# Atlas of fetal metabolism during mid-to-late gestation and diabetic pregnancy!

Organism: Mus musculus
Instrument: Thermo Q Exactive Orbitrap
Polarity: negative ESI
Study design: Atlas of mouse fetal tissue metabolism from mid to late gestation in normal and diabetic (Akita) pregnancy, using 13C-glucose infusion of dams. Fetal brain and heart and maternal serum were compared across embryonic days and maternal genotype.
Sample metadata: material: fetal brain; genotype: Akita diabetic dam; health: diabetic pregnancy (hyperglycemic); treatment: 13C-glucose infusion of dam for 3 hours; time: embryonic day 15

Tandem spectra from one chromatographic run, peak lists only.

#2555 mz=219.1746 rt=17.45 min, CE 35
219.0783 (1), 219.0997 (1), 219.1179 (1), 219.1746 (100), 219.2592 (1)

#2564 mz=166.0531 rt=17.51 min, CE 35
56.9944 (1), 60.9917 (4), 68.9943 (14), 79.9559 (35), 80.9638 (3), 122.0316 (1), 122.9661 (14), 140.9767 (7), 166.0530 (100)

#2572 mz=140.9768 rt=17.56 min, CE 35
56.9944 (8), 60.9917 (3), 74.9923 (100), 75.9931 (6), 140.9768 (2)

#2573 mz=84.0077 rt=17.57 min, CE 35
55.9631 (84), 70.9904 (100)

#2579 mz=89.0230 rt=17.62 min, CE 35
53.0767 (7), 57.0737 (8), 59.0123 (23), 70.9546 (9), 74.9893 (100), 75.9607 (22), 80.0759 (9)

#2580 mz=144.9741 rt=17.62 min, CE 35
56.9944 (100), 60.9916 (14), 83.0487 (3), 99.0413 (4), 100.9840 (16), 101.0593 (6)

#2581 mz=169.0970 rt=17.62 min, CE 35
71.0125 (10), 125.0959 (8), 169.0969 (100)

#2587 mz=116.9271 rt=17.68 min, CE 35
59.0125 (1), 60.9917 (30), 72.9683 (14), 73.0281 (10), 73.8831 (1), 74.9924 (3), 99.9243 (18), 110.9675 (1), 116.9271 (100)

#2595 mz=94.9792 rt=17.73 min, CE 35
76.9686 (100), 94.9792 (60)

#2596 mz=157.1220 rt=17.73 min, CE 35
74.9922 (4), 78.9577 (2), 90.9699 (100), 113.0597 (4), 134.9716 (2), 157.1222 (49)

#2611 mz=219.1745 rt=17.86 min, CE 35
219.0841 (1), 219.1309 (1), 219.1746 (100), 219.2529 (1)

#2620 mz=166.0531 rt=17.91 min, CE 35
56.9944 (3), 60.9916 (8), 68.9943 (14), 79.9559 (35), 80.9637 (3), 96.9866 (1), 122.9661 (26), 140.9766 (14), 166.0530 (100)

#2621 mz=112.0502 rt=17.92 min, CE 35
59.2102 (4), 68.9944 (32), 85.2681 (5), 97.0885 (6), 112.0502 (100)

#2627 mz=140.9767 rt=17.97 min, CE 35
56.9944 (29), 60.9916 (12), 67.9849 (3), 74.9923 (100), 75.9931 (10), 96.9868 (4), 122.9662 (15), 140.9763 (6)

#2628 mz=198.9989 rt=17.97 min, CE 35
58.9924 (22), 68.9943 (29), 128.9954 (100), 146.9861 (11), 154.9585 (2)

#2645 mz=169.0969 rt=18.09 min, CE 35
53.9121 (6), 74.0543 (7), 122.9658 (10), 124.9712 (13), 125.0962 (20), 142.0322 (8), 142.1219 (10), 169.0969 (100)

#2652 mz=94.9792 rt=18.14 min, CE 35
76.9686 (100), 94.9792 (60)

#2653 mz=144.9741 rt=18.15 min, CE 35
56.9944 (100), 60.9917 (14), 99.0413 (4), 100.9842 (20)

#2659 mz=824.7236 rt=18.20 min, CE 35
122.9752 (21), 256.2439 (23), 350.0857 (25), 424.4310 (26), 578.1575 (27), 591.8571 (29), 612.7960 (100), 683.9079 (28), 718.7447 (26)

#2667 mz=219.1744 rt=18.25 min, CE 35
219.0974 (1), 219.1746 (100), 219.2640 (1)

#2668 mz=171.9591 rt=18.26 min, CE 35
60.9069 (5), 65.9946 (14), 76.9687 (5), 83.8772 (5), 124.1100 (6), 154.9460 (100), 154.9584 (48)

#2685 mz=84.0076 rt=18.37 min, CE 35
71.8391 (87), 74.7552 (85), 79.4906 (100)

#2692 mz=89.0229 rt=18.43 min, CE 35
59.0123 (4), 61.9800 (2), 73.0101 (5), 89.0230 (100)

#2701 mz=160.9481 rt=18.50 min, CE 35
60.9917 (100), 72.9683 (61), 116.9582 (14), 120.9709 (9)

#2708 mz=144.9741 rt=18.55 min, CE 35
56.9944 (100), 60.9917 (14), 99.0413 (5), 100.9841 (16)

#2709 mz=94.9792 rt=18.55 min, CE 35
76.9686 (100), 94.9792 (61)

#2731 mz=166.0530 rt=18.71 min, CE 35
56.9943 (2), 59.9840 (1), 60.9917 (9), 68.9943 (25), 79.9558 (36), 80.9638 (3), 122.9661 (25), 140.9766 (15), 166.0530 (100)

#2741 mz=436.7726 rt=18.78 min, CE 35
72.9682 (4), 236.8604 (100), 254.8717 (3)

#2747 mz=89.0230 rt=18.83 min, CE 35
55.7327 (8), 59.0124 (18), 61.1227 (9), 62.5378 (8), 74.9892 (100), 75.9606 (11)

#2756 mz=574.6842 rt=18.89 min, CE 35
60.9916 (4), 84.0314 (3), 97.0857 (3), 113.0987 (3), 116.9575 (4), 236.8604 (100), 373.8820 (4), 374.7727 (17), 393.0502 (3), 408.0426 (3)
